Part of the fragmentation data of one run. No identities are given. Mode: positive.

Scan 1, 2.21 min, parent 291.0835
intense, > 40 %: 136.0616	152.0567
moderate, 10–40 %: 110.0428	137.0659
faint, ≤ 10 %: 105.0670	109.0520	119.0338	121.9927	133.0818	135.0260	136.9296	137.9946	153.0567	186.9265	199.1585	202.0951	230.1151	235.0868	253.0296	255.1239	268.9622	272.7701

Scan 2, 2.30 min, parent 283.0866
intense, > 40 %: 136.0609
moderate, 10–40 %: 225.1270
faint, ≤ 10 %: 101.0950	110.0364	112.0578	113.9787	123.1167	137.0618	151.0232	166.1253	168.0884	175.1844	180.1601	192.0798	199.0932	205.0239	227.0548	227.1417	240.0029	241.1468	245.0402	248.1170

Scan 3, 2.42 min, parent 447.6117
intense, > 40 %: 136.0617
moderate, 10–40 %: 119.0358	137.0624	152.0562	216.0873	332.0736
faint, ≤ 10 %: 97.0357	100.0746	112.0505	129.1013	141.0710	147.0585	153.0573	154.0556	217.0902	232.0762	281.0057	312.9965	332.1188	364.0788	373.2308	412.1117

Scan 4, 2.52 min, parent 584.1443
intense, > 40 %: 112.0498	136.0621	152.0569	216.0918
moderate, 10–40 %: 95.0209	113.0623	126.0646	137.0650	161.0618	200.9921	207.0773	253.1186	302.8750	339.1296	399.1106	401.1623	412.0887	416.0526	452.2097	492.0663	510.1942	514.5406

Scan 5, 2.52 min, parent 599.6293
intense, > 40 %: 136.0620	152.0571
moderate, 10–40 %: 112.0538	119.0362	134.0321	153.0597	161.0586	192.1084	208.0761	216.0880	232.0750	259.1406	332.0762	350.2039	358.1607	367.1927	388.0894	412.1093	413.0555	425.0692	492.0699	510.0837

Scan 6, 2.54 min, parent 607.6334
intense, > 40 %: 136.0611	152.0566
moderate, 10–40 %: 112.0524	119.0339	153.0614	154.0682	232.0868	327.2074	328.1969	348.0892	445.7567	492.1851
faint, ≤ 10 %: 105.0324	113.0489	136.0333	204.0909	225.0832	275.0370	334.0893	336.0796	505.0234	541.0057

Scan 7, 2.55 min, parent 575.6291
intense, > 40 %: 112.0507	136.0613	216.0884
moderate, 10–40 %: 112.9459	127.0678	134.0330	135.0313	152.0560	161.0603	185.1199	193.0864	204.0848	232.0885	322.0858	348.6578	351.0075	370.6706	417.2085	433.0320	445.0351	469.0644	527.3019

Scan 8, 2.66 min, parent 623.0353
intense, > 40 %: 112.0472	456.2043	539.9988	623.0344
moderate, 10–40 %: 111.8439	138.0626	152.0592	155.0841	180.0732	187.1133	235.1178	262.0768	301.1893	354.1656	386.2073	492.9312	558.8824	575.0788	585.2817	613.7961	616.2510	620.2248

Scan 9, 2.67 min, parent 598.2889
intense, > 40 %: 513.2380	513.7405
moderate, 10–40 %: 112.0487	117.0922	144.1208	152.0546	155.0816	171.0780	171.1142	189.0911	216.0892	320.1341	338.1352	397.9438	399.7659	428.2005	428.7147	438.2293	514.2421	514.8911	570.2930	577.2446

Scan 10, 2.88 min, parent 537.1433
intense, > 40 %: 223.0278	241.0378	371.0812
moderate, 10–40 %: 120.0008	204.0878	205.0161	242.0391	259.0512	274.1903	371.1259	389.0940	391.1154
faint, ≤ 10 %: 126.0570	155.0853	157.1079	214.0157	222.8492	241.0802	260.1908	266.1920	310.2178	433.2634

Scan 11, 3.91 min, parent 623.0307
intense, > 40 %: 623.0399
moderate, 10–40 %: 149.0491	168.0554	183.1520	189.0127	203.1305	217.1382	229.1600	290.0202	306.1765	311.1740	331.9594	378.4253	380.2100	385.0001	415.9704	417.0008	461.2867	476.0246	477.9880	496.0106	540.0103

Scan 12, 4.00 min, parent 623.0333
intense, > 40 %: 478.0030	623.0309
moderate, 10–40 %: 118.8670	130.1108	136.0751	172.0762	189.0869	226.1194	263.1750	287.2752	325.9574	333.9659	334.9474	345.9463	372.8591	393.9812	414.9785	477.9771	484.8920	533.3948	539.9949	554.3143

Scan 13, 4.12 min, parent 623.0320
intense, > 40 %: 540.0087	623.0305
moderate, 10–40 %: 91.9123	185.1006	189.0919	191.0761	225.1545	243.0960	283.0084	333.0068	352.9311	387.1872	394.1886	409.2234	413.9861	437.1815	477.9707	505.2390	569.1813	597.2472	618.5013	620.7873

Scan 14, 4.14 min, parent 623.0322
intense, > 40 %: 540.0029	623.0262
moderate, 10–40 %: 129.1012	166.0923	193.0871	233.0853	240.1359	284.9444	300.1920	310.0562	332.9631	369.0335	370.0958	455.9905	465.0466	479.9834	510.2778	557.9973	560.2629	576.7749	580.1071	616.4067

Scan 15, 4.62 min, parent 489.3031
intense, > 40 %: 133.1010	185.0141	212.0686	265.0999	277.1801	318.9536	327.0810	374.6684	410.8940	413.2659	442.8857	470.2770	489.3000
moderate, 10–40 %: 135.0842	174.0895	213.1642	269.1054	273.1082	274.1505	357.2837	369.1980	487.2944

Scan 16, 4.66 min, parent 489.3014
intense, > 40 %: 413.2643	471.2852	489.3029
moderate, 10–40 %: 107.9637	110.0912	120.0858	149.0251	157.0357	175.0878	239.0872	244.2694	254.8645	315.2269	355.3932	359.2747	375.9513	407.1961	408.8664	432.2794	434.2587	470.2865	481.3311

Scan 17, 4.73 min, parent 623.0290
intense, > 40 %: 539.9984	623.0341
moderate, 10–40 %: 110.0744	124.0010	142.9370	151.0873	173.0814	229.9824	239.1485	273.1511	278.1774	282.2952	331.2032	349.9678	377.0734	381.1876	413.4529	477.9903	504.0071	541.0118	558.1015	603.4136

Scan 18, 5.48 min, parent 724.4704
intense, > 40 %: 437.1940
moderate, 10–40 %: 183.1049	310.2763	337.1076	438.1973	439.1974
faint, ≤ 10 %: 107.9677	187.1427	230.1210	285.8144	288.2965	295.0964	314.3026	391.3485	417.2445	432.4648	440.2669	446.7975	481.2215	575.9738	597.0436	605.5364

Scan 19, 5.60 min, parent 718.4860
intense, > 40 %: 304.2854
moderate, 10–40 %: 305.2887	437.1940
faint, ≤ 10 %: 119.0864	164.9236	177.1053	184.0769	211.2095	239.1789	277.1137	282.2803	300.2929	302.2580	304.2315	306.2771	344.0291	437.3018	438.2014	450.9873	468.0993	559.1670	577.1234

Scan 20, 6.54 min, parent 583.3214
intense, > 40 %: 242.2837
moderate, 10–40 %: 98.9840	101.1273	110.1098	155.0155	228.1321	243.2899	341.3161	342.3026	343.2152	353.2077	374.1262
faint, ≤ 10 %: 133.0795	207.1247	211.1809	276.1355	295.2224	308.2042	322.2205	389.7772	481.2781	517.3206

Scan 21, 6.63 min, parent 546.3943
intense, > 40 %: 104.1049	184.0729	487.2791
moderate, 10–40 %: 95.0875	105.1097	133.0836	134.0874	137.1296	140.0405	146.9797	165.0890	165.1587	179.1296	261.0537	270.3102	271.3151	301.2057	341.3002	481.2562	485.7451	487.3252	488.2825

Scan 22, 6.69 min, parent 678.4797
intense, > 40 %: 133.0854	177.1106	184.0732	247.2070
moderate, 10–40 %: 104.1117	121.0649	165.0888	191.1069	209.1192	221.1440	256.0492	265.1631	291.2303	292.2291	301.1513	321.2520	335.2604	341.3028	391.1647	537.3461	546.3920	563.3013

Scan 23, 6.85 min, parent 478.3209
intense, > 40 %: 478.3232
moderate, 10–40 %: 133.0910	244.9035	321.3299	341.3066	377.6721
faint, ≤ 10 %: 124.0121	124.9969	155.0121	176.0597	184.0802	195.0619	217.1590	223.0570	238.1047	271.3277	310.3089	405.3810	419.3060	434.7418	435.3056	476.3463

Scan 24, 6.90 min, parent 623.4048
intense, > 40 %: 321.2395	323.2552
moderate, 10–40 %: 322.2369	322.2602	324.2572	341.2047
faint, ≤ 10 %: 126.0567	188.0763	235.1473	283.0267	293.2073	299.1940	322.3026	323.2042	324.0750	324.9277	325.2249	330.2157	353.2669	359.2692	383.1999	541.0042

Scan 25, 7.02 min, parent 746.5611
intense, > 40 %: 184.0727
moderate, 10–40 %: 133.0848	185.0770	603.5331	605.5438
faint, ≤ 10 %: 73.0254	135.1141	157.1299	161.1117	175.1479	177.1125	264.2610	269.2220	291.2704	308.3049	309.1964	313.2739	436.2091	437.3307	548.3314	604.5372	607.5454

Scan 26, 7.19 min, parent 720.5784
intense, > 40 %: 184.0730
moderate, 10–40 %: 185.0758	577.5225
faint, ≤ 10 %: 104.1079	115.0343	122.0214	136.1261	149.0664	186.2219	308.2921	322.2466	343.2307	349.2893	405.3854	423.3048	425.2293	463.2690	504.8115	528.2018	578.5203	593.2914	681.4716

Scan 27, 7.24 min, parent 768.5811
intense, > 40 %: 184.0738
moderate, 10–40 %: 164.0022	185.0722	204.1829	292.2247	467.3799	468.3838	572.4653	589.4701	607.4888	623.5059	625.4907	627.5250	652.4164
faint, ≤ 10 %: 110.0951	120.9607	184.1028	186.0836	204.0892	239.2344	363.3244	420.2870

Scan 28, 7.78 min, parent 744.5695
intense, > 40 %: 184.0735
moderate, 10–40 %: 603.5323	605.5472
faint, ≤ 10 %: 124.9999	164.9213	185.0786	229.1691	285.3106	306.2758	308.2887	310.3064	341.3067	349.2218	362.2758	383.2612	387.2775	460.9667	604.5393	606.5429	607.5453	682.4835	742.5801

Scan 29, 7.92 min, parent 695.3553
intense, > 40 %: 184.0741
moderate, 10–40 %: 104.8532	124.9924	137.0925	184.1059	250.1874	314.2817	335.2950	339.2864	379.2846	399.7773	423.3604	517.5109	581.2494	582.2383	583.2866	637.2930
faint, ≤ 10 %: 233.1737	355.1307	381.3314	401.3169	479.3443

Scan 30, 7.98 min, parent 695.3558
intense, > 40 %: 184.0736	581.2473	637.3076	638.3047
moderate, 10–40 %: 185.0782	283.1110	321.2442	336.1340	366.2899	372.2973	381.3429	381.3895	382.3031	525.1833	551.4999	552.4901	582.2489	582.3868	637.4261	638.4189	659.2942	659.3455

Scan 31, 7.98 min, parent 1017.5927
intense, > 40 %: 659.2872
moderate, 10–40 %: 381.3003	637.3086	660.2960	661.2924
faint, ≤ 10 %: 175.1535	179.0925	377.2653	377.3080	379.2746	381.2242	382.3040	382.6794	383.1890	383.3018	385.1292	638.3131	639.3204	658.9525	677.3055	678.3090	795.7886

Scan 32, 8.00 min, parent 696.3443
intense, > 40 %: 581.2386	637.3099	659.2886
moderate, 10–40 %: 184.0710	185.0729	291.1109	337.2691	381.2864	525.1723	582.2556	638.3106	660.2879
faint, ≤ 10 %: 56.9500	114.9934	155.0043	279.2587	339.2800	377.1807	388.3259	579.8148	581.3251	694.5558

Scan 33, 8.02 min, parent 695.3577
intense, > 40 %: 184.0724	339.2860
moderate, 10–40 %: 117.0896	295.2632	309.2805	329.1652	335.2937	337.0959	337.1909	337.2805	350.2768	381.2934	413.0963	415.2970	422.2618	428.8175	551.5125	552.5012	581.2339	627.4357	637.3093	638.3198

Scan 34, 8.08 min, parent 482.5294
intense, > 40 %: 480.5084	482.5291
moderate, 10–40 %: 125.0923	173.1336	180.1794	183.0376	199.0483	254.2825	257.2637	277.1306	280.3064	282.3168	341.3059	345.1771	345.2731	357.2350	370.2759	394.0230	420.3197	441.3436	480.1537	480.4297

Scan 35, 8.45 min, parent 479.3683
intense, > 40 %: 97.1042	109.0997	140.0616	143.0842	166.0974	213.2046	221.2314	226.2461	230.2473	252.2487	254.2838	258.2721	285.1793	357.3172	362.3283	403.2577	419.3583	432.3196	452.4871	459.4778	464.5121	479.3710

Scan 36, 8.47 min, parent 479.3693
intense, > 40 %: 128.0869	129.1035	133.0817	175.1192	184.0778	185.0763	207.2141	240.0961	254.2807	255.1682	256.2618	258.2896	282.3057	286.3112	314.2567	331.0257	419.3452	420.3622	422.3270	430.6684	462.4914	477.3398

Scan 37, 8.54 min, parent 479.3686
intense, > 40 %: 254.2835	258.2776	324.3358	417.3163	420.3425	464.5188
moderate, 10–40 %: 111.1108	119.0919	138.0548	165.1583	182.0380	206.0841	251.2076	255.2882	256.2514	286.3065	301.2325	308.2905	311.2911	408.3825	449.5187	464.5657

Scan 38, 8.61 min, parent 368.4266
intense, > 40 %: 368.4253
moderate, 10–40 %: 107.0879	124.1186	157.1057	184.0730	275.1561	325.1795	338.2445	352.3537
faint, ≤ 10 %: 101.0617	109.1029	116.1029	123.1108	133.0959	137.0997	149.1005	161.1316	199.1422	233.2289	256.2147	265.1104	363.0983

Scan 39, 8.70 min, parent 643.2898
intense, > 40 %: 643.2896
moderate, 10–40 %: 148.0822	210.1161	279.0827	567.2687
faint, ≤ 10 %: 105.0750	140.1416	171.0681	175.1453	185.0788	193.1091	217.0999	255.1933	283.2189	315.2155	333.2605	337.2677	355.0925	399.2600	510.2013	529.1827	584.4814

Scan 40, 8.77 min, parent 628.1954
intense, > 40 %: 223.0660	299.0607	355.0715
moderate, 10–40 %: 225.0487	267.0061	281.0527	285.0078	286.3026	297.0855	300.0647	301.0630	333.2908	341.3148	356.0703	357.0728	359.0289	361.0206	371.0984	372.1065	373.0942	429.0969	431.3257

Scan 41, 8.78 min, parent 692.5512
intense, > 40 %: 184.0735
moderate, 10–40 %: 124.9921	125.9969	169.0727	185.0996	254.2376	282.2908	311.2678	370.3036	393.3486	513.3149	549.4938	550.4930	551.5029	554.4411
faint, ≤ 10 %: 68.9992	95.0800	124.0832	165.1669	306.2817	336.2877	393.2314

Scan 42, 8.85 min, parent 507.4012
intense, > 40 %: 113.1129	121.0987	133.0659	133.0830	144.0741	235.1510	254.2478	254.2839	258.2724	266.1726	282.2856	282.3186	286.3163	447.3755	492.5539	507.3990
moderate, 10–40 %: 151.0752	221.1138	223.1283	291.3051	493.5574	504.3065

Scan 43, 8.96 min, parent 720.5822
intense, > 40 %: 184.0734
moderate, 10–40 %: 185.0750	578.5237	683.2299
faint, ≤ 10 %: 102.0650	135.1212	141.0728	142.1016	164.0076	165.1128	183.9854	186.0743	246.1179	306.2913	340.2828	576.4952	577.5112	579.5292	605.5587	684.2505	718.5657	720.5835

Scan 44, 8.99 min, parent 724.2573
intense, > 40 %: 184.0726	683.2301	685.2370
moderate, 10–40 %: 164.0078	337.2724	339.2949	542.4895	605.5292	666.4747	667.4873	684.2360	686.2341	721.4557
faint, ≤ 10 %: 146.9814	185.0771	186.0759	231.9397	283.1757	338.2822	581.5350	666.4163	668.4834

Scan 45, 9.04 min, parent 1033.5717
intense, > 40 %: 413.2653
moderate, 10–40 %: 118.0882	157.1705	165.1312	251.1524	299.1713	395.2839	410.4080	410.4828	412.0970	412.3874	413.3441	413.4256	414.2708	416.3760	431.2682	462.9504	621.3075	622.3141	623.3096	643.2990	644.2978

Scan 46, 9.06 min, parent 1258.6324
intense, > 40 %: 621.3103	622.3095
moderate, 10–40 %: 623.3213	638.3278	639.5721	643.2957	644.2948	1199.7533
faint, ≤ 10 %: 184.0739	271.1954	402.2514	509.1948	604.5834	619.3102	621.6927	635.4412	639.3270	640.5826	784.5040	825.6788	927.4966	1008.8987

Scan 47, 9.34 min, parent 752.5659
intense, > 40 %: 184.0746	361.2787
moderate, 10–40 %: 124.0901	161.0799	186.0797	199.1510	204.1811	269.2471	308.3069	337.2856	338.2813	362.2861	363.2844	364.2996	389.3096	391.3190	392.3002	441.3140	522.4674	610.5353	613.5686	614.5632

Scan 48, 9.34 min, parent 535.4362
intense, > 40 %: 264.2689	282.3145	286.3080	475.4110	520.5830	533.3704	535.4372
moderate, 10–40 %: 111.1180	155.1464	182.1173	191.1815	193.1214	195.0987	234.1805	282.0410	282.2774	289.2978	337.2114	425.1403	508.5087	519.7629	520.6833

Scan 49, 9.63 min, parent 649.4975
intense, > 40 %: 264.2693	265.2733	647.4514	649.5009
moderate, 10–40 %: 136.1241	151.1660	166.0957	217.8925	224.2526	247.2491	252.2786	282.2788	290.1738	337.2439	396.9260	536.5776	587.4266	589.4886	590.4777	645.3051	647.5598	647.6185

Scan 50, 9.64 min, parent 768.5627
intense, > 40 %: 184.0738
moderate, 10–40 %: 164.0111	185.0749	480.5272	481.5222	585.4878	625.5167	627.5367	628.5478	629.5704
faint, ≤ 10 %: 111.0823	174.2266	186.0826	258.2968	361.2625	397.3301	626.5059	629.5355	631.5646	725.5114	765.5806	766.5257

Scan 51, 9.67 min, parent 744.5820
intense, > 40 %: 184.0733
moderate, 10–40 %: 164.0097	603.5341	605.5441	606.5492
faint, ≤ 10 %: 103.9312	107.0816	165.1677	173.1234	185.0774	220.2339	342.7189	351.2423	463.4119	477.3362	508.2785	510.5666	601.5186	604.5439	675.6411	741.6232	744.5925

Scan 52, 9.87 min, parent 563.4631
intense, > 40 %: 299.3036	310.3135	327.3355	501.3927	502.4033	503.4411	561.4156	563.4634
moderate, 10–40 %: 99.1145	125.0945	154.1568	264.2640	281.2974	282.2768	283.2806	311.3116	425.4578	441.3752	450.4290	504.4441	510.5684	545.3316

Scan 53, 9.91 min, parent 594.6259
intense, > 40 %: 264.2689
moderate, 10–40 %: 104.1097	113.1378	252.2689	265.2766	282.2784	282.3112	308.2947	309.3184	310.3074	311.3087	312.3156	325.3240	328.3449	336.3408	337.3294	522.5635	538.5823	555.4293	576.5624	592.5981	592.6885

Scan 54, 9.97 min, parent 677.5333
intense, > 40 %: 675.4832	677.5339
moderate, 10–40 %: 109.1131	123.1195	124.0852	148.0851	184.0738	264.1788	264.2716	281.9133	282.2905	522.5974	536.4839	536.4980	536.5086	537.4980	538.5009	615.4678	615.5669	618.5203	674.5960	675.5675

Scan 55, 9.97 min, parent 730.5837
intense, > 40 %: 184.0743
moderate, 10–40 %: 185.0859	265.2784	334.3691	337.2714	339.2912	532.5217	588.5460	591.5154	727.5040
faint, ≤ 10 %: 124.0897	209.1612	216.7492	252.2670	263.2365	264.2666	290.2917	531.7984	532.5027	590.5554	673.6376	728.5565

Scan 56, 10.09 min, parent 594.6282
intense, > 40 %: 264.2655	282.2754
moderate, 10–40 %: 97.1083	115.0866	158.0986	210.1079	252.2690	265.2762	283.3399	308.2929	309.3003	309.3283	310.3068	311.2986	312.3219	327.3372	328.3461	336.3370	417.3910	482.5614	591.4758	591.5580

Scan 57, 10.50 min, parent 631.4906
intense, > 40 %: 631.4919
moderate, 10–40 %: 89.9827	109.1006	111.1155	135.1146	138.1348	169.1655	263.2393	264.2715	268.3061	310.2984	313.2737	319.2228	320.2384	321.2446	350.2220	376.2578	377.2782	483.5227	517.5472	629.5292	629.5693

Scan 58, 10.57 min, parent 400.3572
intense, > 40 %: 400.3583
faint, ≤ 10 %: 133.1003	147.0853	149.1343	172.1597	177.1640	197.1329	209.1899	222.1940	247.1703	249.1117	258.1972	265.1974	281.1861	288.2361	293.1877	301.1407	347.2970	354.3710	355.2097	385.3363	397.3133

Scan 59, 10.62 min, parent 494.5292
intense, > 40 %: 494.5332
moderate, 10–40 %: 97.1042	100.0786	109.1087	111.1195	128.1116	137.1388	189.1657	242.2489	242.2940	244.2631	252.2678	254.2886	270.3132	271.3076	272.2940	337.3336	447.3183	455.5071	478.5323
faint, ≤ 10 %: 256.2755	292.8400

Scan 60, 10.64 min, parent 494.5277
intense, > 40 %: 494.5270
moderate, 10–40 %: 268.3045	272.2908	282.3195	422.4003	478.4667	478.5347	492.5578
faint, ≤ 10 %: 121.1113	124.1112	244.2673	254.2819	255.2627	255.2868	256.2927	269.3021	271.2807	273.2979	280.7517	286.3178	310.1080	475.4683

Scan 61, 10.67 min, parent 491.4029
intense, > 40 %: 49.0344	240.2648	242.2707	254.2433	270.2668	284.2986	352.3665	431.3605	489.3111	489.5063	491.4037
moderate, 10–40 %: 121.1003	154.0527	157.0948	193.1308	254.2861	255.2532	270.3152	400.3165	434.3753	475.4640	488.4584

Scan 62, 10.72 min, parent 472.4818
intense, > 40 %: 472.4821
moderate, 10–40 %: 124.0887	427.3350	442.3226
faint, ≤ 10 %: 109.0977	119.0871	139.1496	141.1025	145.1044	173.0749	192.1177	257.0179	312.2810	321.2382	353.1717	396.3519	413.4136	431.2971	432.3545	469.5174	469.9393	470.3530

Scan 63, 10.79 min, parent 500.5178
intense, > 40 %: 497.5585	500.5193
moderate, 10–40 %: 124.0850	133.0842	137.1344	138.0928	139.1506	153.1296	155.1384	239.1272	244.2637	255.2858	269.2999	272.2961	283.2865	415.4279	422.0907	427.9507	455.0965	480.5500	496.1796	498.5595

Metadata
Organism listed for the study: Pseudomonas aeruginosa group
Acquired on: maXis
Sample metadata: material: sputum culture in artificial CF medium; health: cystic fibrosis; setting: pH 7
Data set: WinCF pH Experiments
MassIVE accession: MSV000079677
